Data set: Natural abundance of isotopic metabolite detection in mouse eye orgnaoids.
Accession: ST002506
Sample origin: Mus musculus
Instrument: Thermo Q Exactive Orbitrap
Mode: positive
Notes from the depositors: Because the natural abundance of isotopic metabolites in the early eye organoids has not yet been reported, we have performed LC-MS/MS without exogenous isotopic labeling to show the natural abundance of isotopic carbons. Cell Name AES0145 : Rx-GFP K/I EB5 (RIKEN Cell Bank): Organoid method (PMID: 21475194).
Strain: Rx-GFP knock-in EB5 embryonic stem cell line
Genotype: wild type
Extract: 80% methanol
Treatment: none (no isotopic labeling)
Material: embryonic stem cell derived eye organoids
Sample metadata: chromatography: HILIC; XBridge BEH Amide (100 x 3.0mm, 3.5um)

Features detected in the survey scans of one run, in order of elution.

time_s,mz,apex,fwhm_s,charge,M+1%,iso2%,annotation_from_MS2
595,132.077,2.1e7,23,1,4,-,
595,114.066,1.2e7,137,-,-,-,C4H8N3O+
595,106.086,1.1e7,10,-,-,-,
595,102.055,7.7e6,10,-,-,-,
595,132.066,4.2e6,23,1,6,-,
595,187.107,1.1e6,15,1,9,-,
595,174.033,9.6e5,26,-,-,-,
598,74.060,8.7e6,18,1,4,-,
598,90.091,3.3e6,41,-,-,-,
601,120.065,1.4e8,16,1,0,-,C4H10NO3+
601,102.055,1.1e7,11,1,4,-,
601,121.069,6.8e6,18,-,-,-,
601,202.056,1.4e6,28,1,9,14,
601,380.150,9.9e5,18,1,21,12,
601,106.068,8.7e5,249,-,-,-,
601,129.112,8.6e5,158,-,-,-,
603,213.123,1.7e6,23,1,10,-,
604,129.066,2.9e7,11,1,5,-,C5H9N2O2+
604,106.086,2.5e7,10,-,-,-,
604,228.099,9.0e6,16,1,6,1,C7H19NO5P+
604,83.060,7.8e6,13,-,-,-,
604,330.072,7.8e5,23,1,12,-,
606,74.060,1.2e7,13,-,-,-,
606,76.039,2.1e6,10,-,-,-,
606,146.092,1.5e6,26,-,-,-,
611,83.060,7.6e6,18,-,-,-,
613,129.066,1.2e7,10,-,-,-,C5H9N2O2+
614,266.055,2.9e6,15,1,7,6,
616,104.071,1.7e6,235,-,-,-,
616,88.076,1.4e6,42,-,-,-,
618,106.086,3.3e7,20,1,4,-,
618,123.055,1.2e7,44,-,-,-,
618,308.091,1.1e7,31,1,10,-,
618,204.009,7.1e6,18,1,4,5,
618,76.039,3.1e6,18,-,-,-,
618,215.223,1.8e6,70,1,12,-,
618,185.032,1.6e6,20,1,5,6,
619,166.053,2.0e7,13,1,5,-,Methionine sulfoxide; C5H11NO3S [M+H]+
621,79.990,1.6e6,11,-,-,-,
622,118.086,1.4e7,68,-,-,-,
622,116.071,1.3e7,39,-,-,-,
622,77.070,1.2e7,26,-,-,-,
624,148.060,8.8e7,16,1,6,1,glutamic acid; C5H9NO4 [M+H]+
624,130.050,2.6e7,18,1,5,-,
624,84.044,4.3e6,34,1,3,-,
624,346.046,2.8e6,21,-,-,-,
624,171.076,1.5e6,18,1,9,-,
626,258.110,1.6e7,15,1,8,1,C8H21NO6P+
626,90.091,3.9e6,102,-,-,-,
629,140.082,9.6e5,38,-,-,-,
629,207.998,9.4e5,18,-,-,-,
629,163.098,7.4e5,11,1,11,-,
630,265.112,3.8e7,31,1,12,4,C12H17N4OS+
630,83.060,7.8e6,109,-,-,-,
630,122.071,4.3e6,29,1,6,-,
630,144.048,2.0e6,29,-,-,-,
630,408.980,7.8e5,13,-,-,-,
632,296.065,3.2e7,18,1,8,6,C8H20NO6P [M+K]+
632,147.076,2.1e7,24,1,6,-,Glutamine; C5H10N2O3 [M+H]+
632,223.972,1.1e7,13,1,5,12,
632,241.965,1.8e6,11,1,6,15,
632,553.168,1.2e6,8,1,14,-,
632,384.002,7.8e5,16,1,13,18,
634,136.940,3.4e7,8,-,-,-,
634,222.988,5.7e6,13,1,5,11,
634,138.938,5.2e6,8,-,-,-,
634,166.951,5.1e6,8,-,-,-,
634,261.928,2.0e6,11,1,7,22,
634,151.951,1.3e6,15,-,-,-,
634,195.977,9.7e5,15,-,-,-,
639,394.042,1.9e6,15,1,11,14,
640,136.940,5.1e7,10,1,2,15,
640,234.917,1.4e7,13,1,4,21,
640,181.961,1.1e7,13,1,3,13,
640,166.951,6.8e6,8,1,3,14,
640,332.894,5.0e6,12,1,6,27,
640,176.875,3.5e6,13,-,-,-,
640,94.930,3.5e6,16,-,-,-,
640,106.050,3.2e6,20,-,-,-,
640,209.956,2.8e6,10,-,-,-,
640,279.938,1.1e6,12,-,-,-,
640,134.045,1.0e6,13,-,-,-,
640,278.951,7.5e5,16,-,-,-,
642,79.990,3.7e6,31,-,-,-,
642,216.063,2.0e6,20,1,5,-,
642,133.061,1.3e6,13,-,-,-,
642,254.019,1.1e6,10,-,-,-,
644,104.992,6.4e6,5,-,-,-,
644,316.920,6.3e6,10,1,6,19,
644,160.901,2.5e6,8,-,-,-,
644,193.983,1.5e6,8,-,-,-,
644,207.014,1.3e6,10,-,-,-,
644,263.965,1.1e6,8,-,-,-,
644,414.897,9.8e5,8,-,-,-,
645,218.943,1.5e7,10,1,4,13,
645,64.016,1.0e7,5,-,-,-,
645,165.988,7.8e6,10,1,3,7,
645,398.923,1.9e6,8,1,10,19,
645,78.956,1.2e6,10,-,-,-,
645,345.967,8.4e5,8,-,-,-,
645,258.936,8.3e5,10,-,-,-,
647,120.966,2.0e7,24,1,2,7,
647,300.946,1.5e7,11,1,6,13,
647,382.949,5.8e6,13,1,8,12,
647,280.092,5.3e6,13,1,7,-,
647,150.977,4.2e6,18,1,4,7,
647,144.927,3.6e6,16,-,-,-,
647,247.991,1.6e6,10,-,-,-,
647,178.009,1.3e6,10,-,-,-,
647,191.040,1.2e6,11,-,-,-,
647,480.926,1.2e6,8,-,-,-,
647,378.068,1.1e6,23,-,-,-,
647,324.907,7.9e5,10,-,-,-,
648,150.014,9.2e6,13,1,3,3,
648,104.107,6.7e6,13,1,5,-,
648,90.055,5.8e6,34,-,-,-,
648,329.993,1.7e6,10,-,-,-,
648,232.980,8.5e5,26,-,-,-,
650,146.019,1.8e7,8,-,-,-,
650,464.952,2.8e6,16,1,10,12,
650,314.019,2.3e6,15,1,9,-,
650,232.017,2.1e6,13,-,-,-,
650,546.955,1.4e6,18,1,13,15,
650,628.957,9.7e5,16,1,18,-,
652,284.972,3.8e7,28,1,6,6,
652,202.969,2.5e7,29,1,4,7,
652,366.975,1.5e7,28,1,8,6,
652,238.045,1.6e6,16,-,-,-,
652,314.982,1.5e6,24,-,-,-,
652,362.094,1.2e6,16,1,13,-,
652,260.027,1.2e6,16,-,-,-,
652,396.022,1.1e6,13,-,-,-,
653,448.978,7.7e6,28,1,12,7,
655,530.981,4.1e6,26,1,14,9,
658,64.016,4.0e7,19,-,-,-,
658,105.042,1.8e7,19,-,-,-,
658,694.985,1.4e6,24,1,22,12,
660,123.055,8.4e6,10,-,-,-,
660,761.013,2.5e6,23,1,19,-,
660,612.982,2.3e6,24,1,17,10,
660,200.040,1.7e6,75,1,6,-,
660,776.987,1.1e6,24,-,-,-,
660,128.070,7.7e5,13,-,-,-,
665,104.992,9.9e7,29,-,-,-,
665,679.011,4.4e6,23,1,18,-,
665,299.008,4.0e6,152,-,-,-,
665,138.013,1.5e6,142,-,-,-,
665,843.016,1.4e6,21,1,21,-,
665,381.011,1.3e6,150,-,-,-,
665,186.986,8.7e5,23,-,-,-,
665,176.029,8.6e5,112,-,-,-,
665,702.972,8.3e5,21,1,17,-,
666,146.019,2.3e7,18,-,-,-,
666,135.003,1.3e7,154,-,-,-,
666,217.006,2.3e6,150,-,-,-,
666,186.987,8.4e5,37,-,-,-,
666,463.014,8.0e5,28,1,17,-,
668,64.016,4.1e7,18,-,-,-,
671,164.920,9.0e6,5,-,-,-,
676,164.920,2.0e7,15,-,-,-,
676,246.923,1.1e7,15,1,2,4,
676,328.926,7.2e6,16,1,5,4,
676,180.894,4.4e6,15,-,-,-,
676,410.929,4.0e6,18,1,7,4,
676,156.077,2.5e6,70,-,-,-,
676,492.932,2.5e6,18,1,11,-,
676,344.900,1.7e6,18,-,-,-,
676,158.912,1.3e6,15,-,-,-,
676,426.903,1.1e6,18,-,-,-,
676,656.937,9.6e5,19,1,14,-,
678,142.938,1.1e7,15,-,-,-,
678,183.965,4.4e6,15,-,-,-,
678,262.897,2.4e6,16,-,-,-,
678,205.947,1.7e6,16,-,-,-,
678,574.934,1.6e6,18,1,11,-,
678,306.851,1.6e6,11,-,-,-,
678,284.869,1.2e6,11,-,-,-,
678,262.888,9.9e5,11,-,-,-,
678,166.916,8.9e5,16,-,-,-,
678,388.854,8.8e5,11,-,-,-,
678,204.913,8.7e5,16,-,-,-,
678,286.916,8.5e5,16,-,-,-,
678,508.906,8.2e5,16,-,-,-,
678,128.070,8.0e5,24,-,-,-,
681,64.016,3.8e7,6,-,-,-,
684,104.992,9.6e7,11,-,-,-,
684,123.055,1.3e7,24,-,-,-,
684,247.004,9.6e5,86,-,-,-,
686,329.006,7.9e5,84,-,-,-,
687,178.059,1.0e6,75,-,-,-,
692,62.982,1.3e6,50,-,-,-,
694,186.992,2.1e6,53,-,-,-,
695,176.066,2.3e6,167,1,7,-,
695,244.954,1.0e6,53,-,-,-,
695,340.071,7.4e5,37,-,-,-,
700,104.992,1.0e8,10,-,-,-,
700,390.936,1.1e6,94,-,-,-,
700,186.987,8.4e5,42,-,-,-,
702,146.019,2.4e7,28,-,-,-,
702,105.042,2.0e7,13,-,-,-,
705,64.016,4.6e7,21,-,-,-,
705,104.988,8.6e5,18,-,-,-,
707,612.983,2.2e6,83,-,-,-,
710,146.019,2.6e7,34,-,-,-,
712,64.016,4.2e7,8,-,-,-,
713,228.022,2.5e6,160,-,-,-,
717,114.066,9.9e6,45,-,-,-,C4H8N3O+
717,242.962,2.0e6,92,-,-,-,
717,694.985,1.2e6,89,-,-,-,
717,554.941,7.6e5,91,-,-,-,
718,308.933,1.9e6,102,1,6,8,
718,776.987,8.2e5,78,-,-,-,
723,186.987,8.4e5,61,-,-,-,
723,104.988,7.6e5,16,-,-,-,
729,132.102,1.6e7,55,-,-,-,C6H14NO2+
729,62.982,2.0e6,39,-,-,-,
733,162.050,1.3e6,189,-,-,-,
733,134.019,9.9e5,192,-,-,-,
738,83.060,4.8e6,37,-,-,-,
739,64.016,4.8e7,6,-,-,-,
741,104.988,8.0e5,15,-,-,-,
746,62.982,2.3e6,13,-,-,-,
747,123.055,7.8e6,18,-,-,-,Nicotinamide; C6H6N2O [M+H]+
749,105.042,2.2e7,8,-,-,-,
749,114.066,8.9e6,94,-,-,-,C4H8N3O+
754,104.992,1.1e8,40,-,-,-,
754,146.019,2.4e7,11,-,-,-,
754,123.055,8.5e6,8,-,-,-,
754,268.983,1.2e6,157,-,-,-,
754,186.987,9.2e5,47,-,-,-,
755,64.016,5.6e7,23,-,-,-,
763,62.982,2.5e6,18,-,-,-,
765,64.016,5.4e7,11,-,-,-,
767,123.055,9.5e6,23,-,-,-,
775,105.042,2.7e7,26,1,5,-,
776,62.982,2.4e6,13,-,-,-,
776,516.986,1.6e6,141,-,-,-,
778,64.016,6.4e7,13,-,-,-,
778,146.019,2.5e7,18,1,5,-,
778,83.060,4.2e6,31,-,-,-,
784,104.992,1.2e8,19,-,-,-,
784,146.019,2.6e7,6,-,-,-,
784,374.962,7.4e6,141,1,8,3,
784,538.968,4.8e6,128,-,-,-,
784,456.965,3.7e6,134,-,-,-,
784,620.970,3.3e6,126,-,-,-,
784,62.982,2.3e6,13,-,-,-,
788,64.016,5.8e7,11,-,-,-,
788,186.988,9.9e5,45,-,-,-,
792,64.016,5.8e7,10,-,-,-,
794,123.055,8.3e6,19,-,-,-,
794,90.055,3.4e6,29,-,-,-,
796,104.988,7.6e5,16,-,-,-,
799,64.016,6.1e7,8,-,-,-,
801,186.992,2.3e6,132,-,-,-,
802,104.992,1.2e8,10,-,-,-,
802,146.019,2.6e7,23,-,-,-,
802,435.009,9.7e5,154,-,-,-,
805,64.016,5.5e7,8,-,-,-,
805,104.988,9.1e5,26,-,-,-,
809,268.986,1.1e6,155,-,-,-,
812,516.010,2.5e6,144,1,30,-,
812,784.975,2.1e6,98,-,-,-,
812,271.003,1.7e6,158,-,-,-,
812,680.014,1.4e6,124,-,-,-,
812,608.990,1.1e6,58,1,15,-,
812,649.991,7.8e5,63,-,-,-,
813,123.055,7.5e6,24,-,-,-,
813,268.992,2.6e6,188,-,-,-,
813,526.988,1.8e6,74,-,-,-,
813,866.978,1.4e6,95,-,-,-,
813,293.963,8.0e5,139,-,-,-,
813,844.019,7.4e5,90,-,-,-,
815,105.996,2.7e6,191,-,-,-,
818,64.016,6.7e7,24,-,-,-,
818,90.055,2.9e6,15,-,-,-,
818,90.091,2.5e6,81,-,-,-,
821,186.987,9.9e5,82,-,-,-,
821,136.048,9.9e5,126,-,-,-,
821,104.989,9.5e5,19,-,-,-,
821,188.999,8.5e5,189,-,-,-,
823,105.042,3.0e7,60,-,-,-,
825,64.016,6.2e7,16,1,3,-,
825,761.013,4.6e6,132,1,20,-,
825,843.016,2.9e6,95,-,-,-,
825,567.988,1.5e6,71,-,-,-,
826,268.998,1.4e8,188,1,7,-,
826,186.995,1.2e8,189,1,4,-,
826,104.992,1.2e8,26,-,-,-,
826,351.001,5.3e7,155,1,9,2,
826,433.004,3.5e7,154,1,11,-,
826,146.019,2.5e7,21,-,-,-,
826,515.007,2.0e7,149,-,-,-,
826,597.010,1.2e7,142,1,16,-,
826,679.011,7.0e6,137,-,-,-,
826,702.972,2.7e6,100,-,-,-,
830,77.070,1.3e7,18,-,-,-,
833,146.019,2.3e7,8,-,-,-,
833,292.959,1.4e7,141,-,-,-,
834,226.988,1.6e7,142,-,-,-,
834,270.977,9.7e5,132,-,-,-,
834,376.941,9.5e5,11,-,-,-,
834,332.952,8.8e5,11,-,-,-,
836,128.953,3.1e7,123,1,1,1,
836,62.982,3.8e6,23,-,-,-,
836,250.949,3.2e6,13,1,3,-,
836,90.091,3.1e6,16,-,-,-,
836,106.971,1.1e6,36,-,-,-,
838,132.102,2.1e7,60,-,-,-,C6H14NO2+
838,83.060,5.4e6,36,-,-,-,
838,265.112,3.9e6,10,1,10,4,
838,144.927,2.4e6,23,-,-,-,
838,210.956,2.1e6,11,-,-,-,
838,234.917,1.1e6,15,-,-,-,
838,329.006,8.5e5,20,1,15,10,
839,168.946,1.4e6,18,-,-,-,
841,77.070,1.7e7,13,-,-,-,
844,247.004,1.3e6,30,1,12,-,
849,77.070,1.7e7,28,-,-,-,
854,90.055,6.2e6,31,-,-,-,
862,83.060,5.8e6,7,-,-,-,
869,90.091,3.9e6,40,-,-,-,
874,228.037,1.2e6,68,-,-,-,
876,206.055,1.0e7,66,1,5,-,
876,83.060,5.6e6,17,-,-,-,
876,156.077,3.0e6,99,1,5,-,histidine; C6H9N3O2 [M+H]+
876,222.029,9.6e5,64,-,-,-,
882,184.073,4.1e7,74,-,-,-,C5H15NO4P+
884,77.070,2.1e7,30,-,-,-,
884,90.055,7.3e6,45,-,-,-,
884,84.044,3.6e6,116,-,-,-,
884,90.091,3.4e6,10,-,-,-,
889,185.076,2.1e6,68,-,-,-,
894,83.060,5.9e6,26,-,-,-,
899,77.070,1.6e7,10,-,-,-,
904,90.091,3.8e6,23,-,-,-,
915,77.070,1.5e7,7,-,-,-,
917,92.089,3.9e6,99,-,-,-,
919,132.102,2.7e7,83,-,-,-,C6H14NO2+
919,114.066,1.3e7,127,-,-,-,C4H8N3O+
919,116.071,1.1e7,110,-,-,-,C5H10NO2+
920,90.055,6.8e6,25,-,-,-,
920,83.060,5.5e6,13,-,-,-,
922,123.055,1.4e7,104,-,-,-,
922,165.051,7.0e6,101,-,-,-,
930,90.055,6.2e6,12,-,-,-,
933,90.091,4.4e6,18,-,-,-,
933,92.089,3.3e6,132,-,-,-,
937,157.170,1.4e7,36,1,9,-,
942,90.055,6.4e6,10,-,-,-,
947,165.051,7.1e6,8,-,-,-,
947,90.091,4.0e6,10,-,-,-,
950,77.070,1.6e7,8,-,-,-,
950,208.138,7.8e6,385,-,-,-,
950,90.055,7.0e6,7,-,-,-,
950,207.134,9.2e5,357,-,-,-,
957,90.091,3.6e6,17,-,-,-,
957,104.107,1.6e6,13,1,5,-,C5H14NO+
957,120.065,7.5e5,12,-,-,-,
966,77.070,1.7e7,7,-,-,-,
968,203.150,3.5e6,46,1,8,-,
971,77.070,1.8e7,17,-,-,-,
973,90.091,3.8e6,12,-,-,-,
983,90.055,7.5e6,25,-,-,-,
986,132.102,2.9e7,173,-,-,-,C6H14NO2+
986,83.060,4.9e6,15,-,-,-,
986,104.107,1.5e6,8,-,-,-,C5H14NO+
988,77.070,1.8e7,7,-,-,-,
988,90.091,4.3e6,15,-,-,-,
996,77.070,1.8e7,18,-,-,-,
998,90.055,7.2e6,26,-,-,-,
1003,72.081,2.6e6,195,-,-,-,
1006,77.070,1.7e7,8,-,-,-,
1014,77.070,1.9e7,8,-,-,-,
1014,84.044,3.0e6,38,-,-,-,C4H6NO+
1018,175.119,1.0e8,15,-,-,-,Arginine; C6H14N4O2 [M+H]+
1018,83.060,5.3e6,31,-,-,-,
1019,90.055,7.1e6,20,-,-,-,
1021,197.101,2.3e6,48,-,-,-,
1024,175.119,1.4e8,13,-,-,-,Arginine; C6H14N4O2 [M+H]+
1024,349.230,1.2e6,44,1,17,-,
1027,175.111,9.8e5,49,-,-,-,
1029,176.122,9.1e6,57,-,-,-,
1031,176.116,1.8e6,54,1,6,-,
1031,175.127,8.6e5,43,-,-,-,
1031,175.113,8.6e5,49,-,-,-,
1032,83.060,4.8e6,8,-,-,-,
1036,175.119,1.2e8,8,-,-,-,Arginine; C6H14N4O2 [M+H]+
1039,90.091,4.0e6,67,-,-,-,
1041,130.086,3.2e7,31,-,-,-,C6H12NO2+
1041,246.181,7.3e6,34,1,12,-,C11H24N3O3+
1042,147.113,1.1e8,47,1,7,-,
1042,83.060,5.4e6,23,-,-,-,
1042,229.103,1.2e6,57,1,13,15,
1042,148.110,7.5e5,47,-,-,-,
1045,77.070,1.9e7,10,-,-,-,
1049,90.055,7.1e6,21,-,-,-,
1049,129.102,2.0e6,54,-,-,-,
1050,131.089,1.8e6,46,-,-,-,
1055,189.159,7.1e6,43,-,-,-,C9H21N2O2+
